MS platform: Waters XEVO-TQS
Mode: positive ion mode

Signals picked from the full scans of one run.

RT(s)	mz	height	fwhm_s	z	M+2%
602	429.934	1.1e6	22	-	-
602	466.033	9.1e5	13	-	-
602	358.953	7.1e5	66	-	-
602	395.756	5.0e5	32	-	-
602	430.062	4.3e5	35	-	-
605	230.686	1.7e6	32	-	-
605	465.969	1.2e6	28	-	-
609	166.681	1.9e6	25	-	-
609	230.942	1.4e6	25	-	-
609	465.905	1.3e6	13	-	-
609	466.289	8.3e5	54	-	-
609	493.299	7.8e5	32	-	-
609	190.747	6.2e5	22	-	-
609	422.766	5.5e5	32	-	-
609	466.929	4.7e5	16	-	-
612	422.574	1.3e6	28	-	-
612	493.107	8.7e5	108	-	-
612	395.436	7.9e5	79	-	-
612	191.259	5.4e5	44	-	-
615	394.540	1.5e6	32	-	-
615	466.353	7.4e5	41	-	-
615	279.074	6.1e5	35	-	-
615	508.149	5.9e5	19	-	-
615	278.754	5.8e5	41	-	-
618	422.254	1.3e6	32	-	-
618	466.161	1.2e6	28	-	-
618	190.939	8.0e5	38	-	-
618	432.943	7.3e5	44	-	-
618	422.638	7.1e5	44	-	-
618	436.783	6.0e5	25	-	-
618	190.811	5.7e5	28	-	-
618	394.476	5.7e5	73	-	-
618	493.555	5.6e5	32	-	-
618	369.770	5.2e5	41	-	-
618	465.521	4.6e5	66	-	-
618	494.068	3.7e5	28	-	-
618	489.971	3.6e5	25	-	-
618	514.485	3.5e5	28	-	-
618	150.040	3.5e5	32	-	-
621	421.998	1.7e6	13	-	-
